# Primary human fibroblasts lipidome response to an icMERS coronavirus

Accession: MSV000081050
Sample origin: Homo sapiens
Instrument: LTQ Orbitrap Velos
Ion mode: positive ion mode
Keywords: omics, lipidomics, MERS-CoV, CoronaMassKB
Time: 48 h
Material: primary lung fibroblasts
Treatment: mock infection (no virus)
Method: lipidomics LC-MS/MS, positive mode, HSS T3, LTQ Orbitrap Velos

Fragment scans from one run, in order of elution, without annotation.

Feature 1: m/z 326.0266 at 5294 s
strong, >50%:
266.0332
medium, 15-50%:
267.0045, 308.2620
weak, <15%:
284.2825, 309.2611, 183.1319, 269.1904, 295.8463, 268.0251, 163.0640, 219.2153, 290.2663, 294.2474, 317.2976, 281.7333, 102.0292, 244.1071, 181.0401

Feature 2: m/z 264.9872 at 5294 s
strong, >50%:
222.9770, 264.9871, 223.9783
medium, 15-50%:
224.9791
weak, <15%:
221.9930, 247.9725

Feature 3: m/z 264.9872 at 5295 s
strong, >50%:
247.1385
medium, 15-50%:
133.1306, 132.0016
weak, <15%:
237.2154, 134.1790, 248.1427, 223.1276, 219.1439, 205.9924, 207.1306, 205.1542, 180.9339, 147.1170, 127.0280, 229.2016, 221.1247, 255.2226, 111.0983, 165.0229, 209.1660, 230.0332, 180.1427, 153.1483, 233.0156, 135.0859, 149.0467, 203.1258, 151.1342

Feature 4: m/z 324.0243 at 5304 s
strong, >50%:
264.9874
medium, 15-50%:
264.0033, 222.9769

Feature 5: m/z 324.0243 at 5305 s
strong, >50%:
264.0621, 264.9464
medium, 15-50%:
306.2512, 307.2850, 265.9761, 305.3579
weak, <15%:
179.9833, 267.0343, 285.7061, 289.2466, 281.3158, 278.2632, 179.0784, 287.1553, 225.0320, 263.1789, 181.0035, 197.0982, 178.1371, 123.0321, 261.1928, 154.1116, 137.9176, 253.2278, 207.0766, 209.1574, 288.1613, 192.0900

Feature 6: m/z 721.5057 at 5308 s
strong, >50%:
703.6938, 184.1198
medium, 15-50%:
661.5296, 597.6750, 663.4040, 662.4070, 704.5771, 590.7762, 705.6541, 698.7690, 185.0831, 636.3539, 482.3094, 415.4417, 535.4910
weak, <15%:
353.2493, 580.0014, 604.7700, 578.7614, 666.6152, 679.8450, 630.7827, 712.8748, 577.3902, 588.1511, 649.8865, 515.3029, 479.4767

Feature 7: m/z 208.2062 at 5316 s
strong, >50%:
208.2059
medium, 15-50%:
208.1696, 207.9764
weak, <15%:
207.1966, 208.1355, 208.0968, 207.1806, 208.2463, 208.2550, 208.2372, 208.2641, 208.2260, 208.0739

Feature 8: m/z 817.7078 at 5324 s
strong, >50%:
183.9591
medium, 15-50%:
799.7967, 184.9830
weak, <15%:
758.7762, 186.0593, 781.8190, 759.5734, 758.1297, 800.6854, 774.6780, 757.1625, 686.3264, 393.3452, 736.2941

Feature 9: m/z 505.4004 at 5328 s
strong, >50%:
487.5829
medium, 15-50%:
488.4085, 445.2881, 447.2557, 446.3021
weak, <15%:
193.2448, 319.3061, 417.3326, 283.1012, 368.2587, 460.3523, 448.3181, 469.5510, 423.1576, 374.0805, 443.5116, 339.3073, 455.5375, 341.1454, 361.1809, 346.2350, 462.3983, 496.6043, 497.2739, 307.2519, 376.1576, 427.4859, 420.9885

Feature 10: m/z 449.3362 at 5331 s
strong, >50%:
141.0619, 431.3694, 142.1668, 290.1692, 389.0967, 291.1175
medium, 15-50%:
289.0247, 309.2955, 391.0977, 308.2912, 85.0742
weak, <15%:
365.0713, 432.4175, 433.4785, 307.3175, 317.2341, 390.0427, 178.9832, 386.2506, 413.4113, 86.0380, 391.9612, 408.0601, 329.2693, 371.3083, 393.3624, 363.8986, 403.4070

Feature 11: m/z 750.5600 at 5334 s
strong, >50%:
626.6502
medium, 15-50%:
732.6818, 390.3400, 183.9830, 364.2729
weak, <15%:
185.0696, 627.5911, 690.5984, 707.5234, 733.6071, 691.3833, 692.7192, 663.4966, 609.7210, 665.2159, 377.9754, 668.7740, 619.4232, 392.3070, 365.0937, 186.0006, 269.1624, 477.4868, 499.6038, 731.5457, 580.1718, 548.6150, 366.4305

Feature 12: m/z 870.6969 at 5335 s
strong, >50%:
184.0104
medium, 15-50%:
785.8341, 811.8242
weak, <15%:
812.9639, 852.8745, 810.9382, 492.4550, 853.8210, 506.4975, 782.7001, 808.9748, 851.8961, 685.6682, 534.6059, 588.5190, 767.0302, 184.8826, 552.2717, 703.4415, 541.5126, 798.0459, 572.5322, 817.2957

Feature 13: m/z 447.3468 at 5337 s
strong, >50%:
289.0808, 141.0431
medium, 15-50%:
307.1663, 85.0410, 99.0585
weak, <15%:
148.9748, 429.3864, 431.2486

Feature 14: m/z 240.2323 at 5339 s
strong, >50%:
181.0869, 180.0844, 222.1439
medium, 15-50%:
181.9638, 100.0137, 223.2104, 196.0558, 194.1497, 154.1614
weak, <15%:
198.2464, 169.2153, 141.0868, 155.0713, 150.1435, 165.1781, 224.0813, 166.1382, 152.1307, 206.1723, 163.0718, 204.1224, 199.9914, 183.1905, 83.0510, 212.1209, 157.8830, 123.0453, 139.1060

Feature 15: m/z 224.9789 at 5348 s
strong, >50%:
224.9790
weak, <15%:
166.9574, 179.0269, 138.0006, 196.9659, 183.1130, 162.0003, 164.9221, 207.9759

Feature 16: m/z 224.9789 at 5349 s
strong, >50%:
178.9980, 207.0993
medium, 15-50%:
184.0711
weak, <15%:
208.0189, 168.1372, 197.1428, 165.1782, 167.0325, 192.1945, 183.2004, 189.1669, 123.0675, 124.1446, 100.0913, 164.1572, 140.1338, 136.9219, 180.1152, 169.0099, 139.0375, 151.1123, 133.0042, 162.0193, 87.1004, 143.0393, 113.0975, 209.1916, 121.1157

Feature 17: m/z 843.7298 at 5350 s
strong, >50%:
184.0256
medium, 15-50%:
825.8203, 843.7376
weak, <15%:
785.7542, 784.9160, 758.4569, 783.8766

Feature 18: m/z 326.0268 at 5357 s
strong, >50%:
266.0562
medium, 15-50%:
267.1213, 308.2411
weak, <15%:
309.2384, 307.2736, 283.2766, 169.2021, 282.2574, 268.0323, 280.2304, 244.0187, 281.2814, 123.0907, 268.9156, 285.1452, 284.3223, 290.3067, 135.0513, 179.2046, 220.2633

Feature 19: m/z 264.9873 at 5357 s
strong, >50%:
222.9769, 264.9871, 223.9782
medium, 15-50%:
224.9790
weak, <15%:
221.9930, 247.9722

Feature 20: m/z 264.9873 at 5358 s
strong, >50%:
247.1665, 132.0279, 133.1060
medium, 15-50%:
205.0382, 219.2347
weak, <15%:
109.1191, 181.0063, 191.1615, 237.1565, 229.1695, 167.1396, 134.0133, 151.1150, 246.2225, 223.2182, 177.0255, 123.0045, 104.9460, 207.0773, 209.1571, 206.1318, 182.1587, 166.1650, 204.2134, 203.1480, 169.0820, 149.1033, 247.8645

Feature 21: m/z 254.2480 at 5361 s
strong, >50%:
236.2208, 237.2805
medium, 15-50%:
169.1838, 194.2311, 137.0193, 208.1978, 86.1137, 150.1635, 221.2613, 212.0923, 139.1764, 187.0312, 176.1326
weak, <15%:
196.1172, 210.9124, 226.1480, 179.2232, 163.1531, 172.9745, 219.0103, 152.1113, 154.1413, 95.0916, 220.0993, 156.1006, 101.1069, 210.1859, 213.1866

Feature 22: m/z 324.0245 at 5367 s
strong, >50%:
264.9874
medium, 15-50%:
264.0032, 222.9769

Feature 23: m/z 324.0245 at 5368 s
strong, >50%:
264.0127, 265.0274, 306.2810
medium, 15-50%:
305.3525, 266.0921, 307.1998
weak, <15%:
278.1515, 180.0898, 281.1753, 289.3003, 267.2746, 179.0706, 227.1162, 184.2260, 288.3470, 282.2129, 178.0206, 170.1129, 250.1092, 224.1668, 154.1263, 182.1085, 151.1726, 206.2652, 245.2185, 280.2761, 223.0549, 239.0571

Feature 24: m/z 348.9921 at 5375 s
strong, >50%:
288.9831
medium, 15-50%:
246.9598, 179.0274, 108.0329, 239.8745, 333.1165, 280.1783, 141.9461, 176.9402

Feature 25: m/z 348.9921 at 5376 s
strong, >50%:
331.3910
medium, 15-50%:
291.1907, 289.2989, 303.1431, 263.2506, 330.7516, 306.1768, 177.1078, 247.2319, 305.0770, 307.3672
weak, <15%:
195.2039, 85.0064, 174.9685, 167.0290, 261.7746, 267.3192, 310.3359, 222.2387, 296.1953, 141.0176, 286.1229, 243.2630, 287.0980, 320.9850, 289.9318, 99.0042, 273.2658

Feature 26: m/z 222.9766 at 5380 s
strong, >50%:
205.1017
medium, 15-50%:
182.0116, 177.1065, 165.1278
weak, <15%:
138.0562, 180.1320, 181.1911, 207.1725, 163.1178, 187.0925, 149.0953, 164.1359, 204.1489, 123.1374, 167.1170, 208.2311, 206.1789, 179.0757, 158.9604, 160.9620, 130.9889, 125.0508, 144.9299, 150.9764, 153.1340

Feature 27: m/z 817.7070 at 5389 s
strong, >50%:
184.0446
medium, 15-50%:
799.9064, 185.0373
weak, <15%:
186.0086, 758.8359, 800.7610, 757.8350, 693.7355, 759.6567, 701.6293, 686.6753, 732.1985, 299.6905, 505.1314

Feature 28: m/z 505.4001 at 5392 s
strong, >50%:
487.5738
medium, 15-50%:
445.4312, 496.4270, 488.4573, 497.0661, 447.3771, 461.3968
weak, <15%:
405.4228, 431.2967, 470.3777, 469.5136, 446.3393, 421.4595, 477.4828, 411.3941, 448.2390, 433.4691, 149.0956, 377.2185, 305.0924, 399.3564, 420.3496, 471.1649, 419.3469, 396.3249, 325.1895, 437.3473, 125.1326

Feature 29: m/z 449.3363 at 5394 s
strong, >50%:
431.4674, 290.1710, 291.1284, 141.0176, 142.0433
medium, 15-50%:
391.1861, 309.2958, 289.3294, 85.1201, 389.1779
weak, <15%:
143.0957, 308.2330, 413.3113, 440.0461, 100.1116, 432.2488, 364.1785, 99.1186, 179.0718, 430.5047, 391.9698, 348.4257, 375.3791, 150.1607, 313.2783, 421.4467, 387.4733, 137.1245

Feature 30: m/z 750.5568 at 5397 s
strong, >50%:
626.6578, 364.3090, 184.0535
medium, 15-50%:
390.3579, 387.4423, 732.7582, 609.6594, 185.0500, 392.3155, 692.7410, 185.9267, 507.6193, 728.9806
weak, <15%:
665.5912, 704.8135, 734.4626, 706.4781, 424.3609, 229.0113, 690.8671, 689.1290, 361.3740, 715.6142, 644.1934, 733.4725, 691.6768, 561.1928, 635.5181

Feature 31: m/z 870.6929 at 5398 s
strong, >50%:
183.9313
medium, 15-50%:
811.6713, 810.6251, 785.7330
weak, <15%:
852.9028, 852.2137, 782.8224, 796.8072, 812.5825, 306.0950, 853.8378, 685.7990, 198.0533, 492.5901, 582.4882, 813.1918, 504.7114, 826.9088, 802.3464, 839.9290, 653.6989, 645.6636, 673.5146, 766.3042, 493.3810, 502.3818, 756.7680

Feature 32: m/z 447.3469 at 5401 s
strong, >50%:
289.0889, 141.0400
medium, 15-50%:
307.2201, 85.0081, 99.0365
weak, <15%:
148.9963, 430.9348, 429.4281

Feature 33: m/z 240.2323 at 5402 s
strong, >50%:
181.0225, 180.0703, 181.9440
medium, 15-50%:
222.1739, 223.2394, 194.1387, 155.1933, 154.1330
weak, <15%:
164.1111, 152.1448, 169.2129, 141.1342, 207.2455, 137.1424, 204.1670, 178.1687, 150.1806, 135.1430, 72.0685, 166.1053, 138.1299, 206.2495, 212.0895, 199.2420, 195.1039, 173.0373, 112.1368, 200.0076

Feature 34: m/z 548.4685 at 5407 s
strong, >50%:
475.4324, 530.5919, 531.5169
medium, 15-50%:
489.3781, 490.3510, 540.3174, 418.2909, 488.5902, 305.2425
weak, <15%:
491.3627, 306.1078, 512.2689, 464.2475, 460.8622, 414.9668, 471.3048, 469.0460, 447.3052, 419.4867, 458.7416, 463.1919, 387.2659, 502.8000, 504.7784, 442.3685, 507.2548, 487.5232, 361.3328
